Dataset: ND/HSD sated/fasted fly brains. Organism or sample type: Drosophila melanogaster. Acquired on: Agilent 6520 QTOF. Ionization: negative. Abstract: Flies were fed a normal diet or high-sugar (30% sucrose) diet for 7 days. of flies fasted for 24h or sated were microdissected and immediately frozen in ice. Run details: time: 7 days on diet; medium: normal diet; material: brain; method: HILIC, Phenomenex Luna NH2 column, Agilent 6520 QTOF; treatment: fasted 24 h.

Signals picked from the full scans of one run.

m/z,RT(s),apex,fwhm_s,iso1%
880.017,666,1.2e3,8,-
214.916,666,7.8e2,14,-
339.037,666,6.2e2,12,-
210.922,667,1.8e3,54,-
288.908,667,1.5e3,60,-
235.180,668,6.4e2,48,-
174.956,669,1.4e3,10,-
880.024,669,1.4e3,19,-
254.901,669,6.8e2,7,-
336.900,670,7.6e2,45,-
173.957,671,1.9e3,108,-
249.032,671,1.2e3,9,-
177.037,671,9.4e2,21,-
193.052,671,9.4e2,35,-
121.029,671,6.5e2,19,-
292.891,672,1.6e3,51,-
155.947,672,1.3e3,29,-
310.899,672,1.1e3,35,-
234.922,673,1.3e3,25,-
233.924,673,1.3e3,43,-
132.936,673,1.2e3,63,-
691.979,674,8.6e2,14,-
336.895,674,7.7e2,11,-
156.950,678,1.7e3,32,-
233.045,678,7.6e2,17,-
156.987,678,7.2e2,19,-
98.952,680,1.2e3,28,-
193.057,680,8.2e2,10,-
138.942,681,1.4e3,14,-
204.912,682,1.0e3,31,-
94.981,682,8.6e2,32,-
122.968,683,1.3e3,21,-
134.973,683,8.9e2,34,-
336.899,683,7.0e2,11,-
254.960,685,1.3e3,40,-
176.926,685,8.3e2,22,-
176.929,686,9.8e2,26,-
230.918,687,1.1e3,13,-
352.863,687,7.4e2,10,-
228.930,687,7.1e2,10,-
246.896,688,1.3e3,11,-
285.097,688,8.9e2,7,-
198.963,689,1.3e3,20,-
233.000,689,7.2e2,6,-
246.979,690,9.8e2,22,-
352.858,690,8.8e2,13,-
325.018,691,1.0e3,9,-
249.036,691,9.7e2,15,-
238.886,692,1.2e3,15,-
131.046,692,8.0e2,17,-
274.002,692,7.1e2,14,-
310.903,693,9.1e2,7,-
136.934,693,8.6e2,13,-
234.920,694,9.5e2,13,-
240.885,694,7.4e2,14,-
306.853,694,6.4e2,16,-
198.892,695,1.5e3,20,-
524.298,695,1.1e3,10,-
233.924,695,1.1e3,8,-
364.887,695,9.8e2,9,-
238.883,695,7.2e2,6,-
316.803,696,1.2e3,7,-
1002.922,696,1.1e3,15,-
272.003,696,7.7e2,14,-
212.020,697,1.9e3,38,-
210.930,697,1.2e3,8,-
200.888,697,7.8e2,24,-
374.763,697,6.4e2,10,-
252.829,698,8.5e2,7,-
492.682,698,7.9e2,17,-
329.957,698,7.4e2,9,-
258.847,699,1.7e3,23,-
256.850,699,1.6e3,22,-
248.972,700,1.5e3,18,-
316.807,700,1.2e3,15,-
260.843,700,6.9e2,19,-
372.769,700,6.3e2,18,-
488.683,701,6.6e2,7,-
430.725,701,6.3e2,21,-
250.835,702,1.1e3,14,-
492.674,702,6.9e2,9,-
548.638,703,6.9e2,20,-
542.627,703,6.8e2,9,-
490.683,705,7.8e2,15,-
227.201,705,7.3e2,38,-
550.637,705,7.0e2,11,-
722.470,706,1.2e3,10,99
709.468,706,7.0e2,16,-
484.664,706,6.6e2,15,-
374.768,706,6.4e2,10,-
544.620,706,6.3e2,15,-
544.266,707,6.8e2,7,-
221.998,708,7.5e2,14,-
580.238,708,7.1e2,14,-
330.753,709,1.8e3,10,-
958.972,709,8.7e2,28,-
154.880,710,1.6e3,27,-
709.963,710,7.0e2,13,-
634.526,711,6.5e2,13,-
96.922,712,1.2e3,21,-
199.168,712,6.4e2,20,-
380.905,714,1.4e3,19,35
516.608,714,1.2e3,22,-
736.464,714,9.0e2,20,-
738.464,714,8.2e2,16,-
332.747,714,7.4e2,9,-
313.907,715,1.3e3,18,-
556.596,716,1.3e3,21,-
284.774,716,1.2e3,23,-
812.387,716,9.4e2,12,-
522.599,716,7.8e2,15,-
600.206,716,7.2e2,10,-
674.510,716,6.9e2,15,-
212.838,717,1.5e3,23,-
710.471,717,1.3e3,22,-
186.113,717,1.3e3,12,-
520.603,717,1.2e3,21,-
574.567,717,1.1e3,16,-
440.871,717,7.1e2,20,-
440.679,718,1.8e3,22,-
678.505,718,1.5e3,18,-
458.650,718,1.1e3,21,-
634.521,718,8.8e2,9,-
379.907,718,8.0e2,15,-
814.392,718,7.0e2,19,-
576.564,719,1.9e3,22,-
498.637,719,1.5e3,22,-
616.552,719,1.5e3,19,-
210.932,719,1.3e3,28,-
812.395,719,1.1e3,19,-
578.226,719,8.9e2,8,165
448.668,720,1.5e3,19,-
518.605,720,1.4e3,20,-
388.711,720,1.4e3,19,-
810.394,720,1.3e3,19,-
460.647,720,1.2e3,24,-
336.897,720,1.2e3,16,-
808.398,720,1.1e3,22,-
624.541,720,8.3e2,19,-
636.519,720,6.6e2,16,-
622.543,721,1.7e3,16,-
382.721,721,1.4e3,18,-
676.507,721,1.4e3,17,-
680.506,721,1.1e3,16,-
434.890,721,1.0e3,18,-
311.910,721,1.0e3,20,-
800.416,721,1.0e3,20,-
462.647,721,9.3e2,16,-
734.467,721,9.0e2,18,-
282.776,721,8.5e2,12,-
286.772,721,7.3e2,15,-
274.790,721,6.5e2,16,-
710.972,722,1.6e3,22,-
798.418,722,1.5e3,19,-
566.586,722,1.0e3,21,-
790.429,722,9.6e2,21,-
580.559,722,8.3e2,20,-
362.983,722,7.5e2,10,-
250.833,723,1.3e3,18,-
424.709,723,7.6e2,26,-
132.920,723,7.6e2,7,-
682.502,723,6.4e2,14,-
518.252,724,1.7e3,13,-
492.677,724,1.2e3,6,-
248.838,724,1.2e3,9,-
482.670,724,9.0e2,5,-
187.038,724,8.8e2,5,-
252.831,724,8.5e2,8,-
134.915,724,7.7e2,32,-
486.669,724,6.8e2,4,-
1030.008,724,6.3e2,13,-
316.806,725,1.9e3,7,-
314.810,725,1.8e3,6,-
548.640,725,1.6e3,5,-
432.722,725,1.4e3,8,-
490.682,725,1.3e3,5,-
374.767,725,1.2e3,6,-
260.847,725,1.0e3,7,-
318.806,725,1.0e3,8,-
426.708,725,8.9e2,6,-
338.933,725,8.8e2,6,-
546.638,725,8.6e2,6,-
376.760,725,7.9e2,7,-
298.920,725,6.3e2,10,-
200.890,726,1.5e3,16,-
362.896,726,1.5e3,21,-
480.732,726,1.1e3,5,-
378.928,726,7.0e2,10,-
364.811,727,1.7e3,8,-
422.771,727,1.4e3,5,-
282.891,727,1.4e3,8,-
146.982,727,1.1e3,10,-
364.892,727,1.0e3,17,-
171.026,727,9.8e2,12,-
298.844,727,9.7e2,16,-
227.201,727,9.4e2,7,-
296.849,727,8.2e2,17,-
478.733,728,1.1e3,6,-
402.812,728,9.7e2,21,-
404.808,728,8.5e2,24,-
240.883,728,8.3e2,6,-
296.926,728,6.5e2,9,-
270.940,729,1.1e3,4,-
296.923,729,8.8e2,6,-
176.044,730,1.7e3,90,-
362.816,730,1.4e3,24,-
402.976,730,1.2e3,11,-
322.969,730,7.5e2,9,-
306.936,731,1.2e3,18,-
468.777,731,8.5e2,7,-
380.926,731,7.5e2,11,-
1030.013,731,6.8e2,8,-
336.957,731,6.4e2,11,-
302.951,731,6.3e2,8,-
164.973,731,6.3e2,7,-
388.938,732,1.2e3,24,-
508.944,732,1.1e3,10,-
224.932,732,1.1e3,13,-
298.917,732,7.0e2,12,-
526.748,732,6.7e2,15,-
404.885,732,6.3e2,18,-
199.170,732,6.3e2,24,-
524.781,733,6.5e2,11,-
468.941,734,1.5e3,13,-
306.853,734,1.3e3,23,-
183.004,734,9.0e2,43,-
468.853,734,7.6e2,13,-
516.789,734,7.5e2,15,-
444.978,735,1.1e3,27,-
509.019,735,8.5e2,12,-
470.782,735,7.1e2,10,-
546.826,735,6.3e2,7,-
469.025,736,1.7e3,37,-
194.938,736,1.5e3,9,-
354.859,736,1.3e3,42,-
450.821,736,9.2e2,29,-
346.017,736,6.9e2,34,-
388.846,736,6.7e2,14,-
232.926,737,1.7e3,7,-
574.989,737,1.1e3,26,-
256.927,737,9.4e2,4,-
322.963,737,9.3e2,6,-
240.881,737,9.3e2,6,-
484.976,737,9.0e2,16,-
302.947,737,8.3e2,6,-
551.023,737,8.0e2,10,-
236.064,737,7.3e2,10,-
346.848,737,7.2e2,14,-
286.900,738,1.7e3,13,-
458.827,738,1.1e3,43,-
492.901,738,1.0e3,31,-
143.019,738,9.0e2,17,-
550.944,738,7.8e2,27,-
346.928,738,6.7e2,16,-
180.939,739,1.0e3,7,-
444.892,739,7.4e2,16,-
400.864,740,1.2e3,13,-
224.935,740,1.0e3,8,-
412.820,740,8.8e2,23,-
518.781,740,8.0e2,6,-
285.099,740,7.3e2,29,-
412.903,740,6.9e2,12,-
614.741,740,6.8e2,4,-
344.853,741,1.1e3,13,-
422.992,741,8.4e2,35,-
288.899,742,8.1e2,5,-
174.954,742,8.0e2,8,-
466.953,742,7.0e2,39,-
322.893,742,6.6e2,13,-
262.931,743,1.9e3,21,-
386.856,743,1.0e3,7,-
322.969,743,7.8e2,14,-
240.884,743,7.1e2,13,-
468.786,743,6.6e2,10,-
328.899,744,1.8e3,34,-
410.900,744,1.4e3,27,-
410.823,744,1.4e3,21,-
198.894,744,1.2e3,16,-
171.138,744,1.0e3,75,-
183.007,744,1.0e3,10,-
224.932,744,9.9e2,10,-
330.900,744,8.7e2,32,-
302.951,744,8.3e2,5,-
376.908,744,6.4e2,13,-
286.896,745,1.8e3,14,-
468.944,745,1.3e3,14,-
384.948,745,9.9e2,15,-
177.983,745,9.6e2,9,-
306.024,745,9.2e2,22,-
516.796,745,8.6e2,18,-
594.801,745,7.2e2,10,-
278.905,745,6.6e2,14,-
412.827,745,6.5e2,9,-
248.972,746,1.9e3,53,-
344.857,746,1.5e3,11,-
228.933,746,1.5e3,11,-
516.949,746,1.4e3,26,-
334.894,746,1.3e3,10,-
434.858,746,1.1e3,43,-
440.945,746,1.1e3,10,-
402.899,746,9.8e2,11,-
546.832,746,9.0e2,25,-
492.819,746,8.1e2,9,-
534.811,746,7.5e2,18,-
340.989,747,1.4e3,49,-
1002.923,747,1.2e3,88,-
402.981,747,1.1e3,15,-
127.001,747,1.0e3,41,-
444.816,747,6.7e2,22,-
392.935,748,1.3e3,46,-
264.925,748,7.0e2,32,-
662.751,749,6.8e2,41,-
392.856,750,1.2e3,40,-
248.895,750,9.1e2,32,-
510.789,750,7.0e2,9,-
358.885,750,6.7e2,13,-
162.965,750,6.6e2,5,-
562.803,750,6.6e2,12,-
408.835,751,7.6e2,41,-
338.922,751,7.4e2,8,-
426.945,752,1.8e3,12,-
302.949,753,1.3e3,20,-
230.924,753,1.1e3,7,-
534.810,753,8.2e2,16,-
564.793,753,6.9e2,23,-
143.020,754,8.0e2,33,-
204.913,755,8.8e2,21,-
344.863,755,7.5e2,11,-
258.921,755,6.3e2,15,-
164.973,756,1.0e3,14,-
532.977,756,1.0e3,18,-
506.832,756,9.0e2,28,-
304.858,756,8.9e2,12,-
227.202,756,7.8e2,22,-
466.946,756,7.0e2,18,-
456.837,757,7.2e2,11,-
199.170,757,6.8e2,27,-
174.954,758,8.1e2,9,-
691.983,758,6.3e2,11,-
376.904,759,1.1e3,19,-
156.985,759,7.9e2,17,-
474.939,759,7.1e2,15,-
244.908,759,6.2e2,8,-
262.944,760,1.6e3,11,-
128.035,760,1.5e3,13,-
238.956,760,1.0e3,27,-
99.006,760,9.9e2,50,-
516.944,760,8.7e2,10,-
134.972,760,8.4e2,22,-
509.015,760,8.3e2,9,-
556.803,760,7.8e2,10,-
155.064,760,7.4e2,32,-
612.796,760,6.2e2,17,-
320.970,761,8.8e2,11,-
360.984,761,8.7e2,16,-
540.820,761,6.9e2,33,-
426.857,761,6.8e2,8,-
258.926,761,6.7e2,8,-
402.991,761,6.4e2,10,-
258.986,762,1.5e3,79,-
180.944,762,1.1e3,6,-
283.264,762,1.0e3,63,-
512.833,762,9.3e2,14,-
440.942,762,8.5e2,14,-
358.942,763,1.6e3,40,-
336.958,763,8.8e2,24,-
368.889,764,9.2e2,12,-
156.954,765,1.4e3,27,-
456.840,765,1.0e3,36,-
285.100,765,7.5e2,22,-
400.867,766,1.8e3,54,-
384.950,766,7.5e2,22,-
220.945,766,6.3e2,20,-
248.974,767,1.4e3,10,-
426.954,767,9.3e2,18,-
386.936,767,8.3e2,16,-
376.902,769,9.7e2,10,-
247.980,769,6.5e2,7,-
292.895,769,6.4e2,12,-
230.925,770,1.1e3,31,-
238.960,770,1.1e3,22,-
1030.013,770,9.7e2,47,-
594.780,770,6.4e2,10,-
286.904,771,1.3e3,26,-
302.946,772,1.2e3,30,-
185.021,772,8.8e2,17,-
326.909,772,8.2e2,46,-
257.045,772,8.0e2,54,-
512.827,772,7.6e2,25,-
288.967,772,6.4e2,17,-
358.946,773,1.4e3,12,-
227.202,773,8.6e2,31,-
174.956,773,7.7e2,12,-
450.831,774,8.8e2,32,-
522.807,775,6.4e2,23,-
136.937,776,1.5e3,39,-
262.946,776,1.3e3,21,-
164.973,777,1.2e3,18,-
158.950,777,8.5e2,21,-
362.968,778,7.6e2,13,-
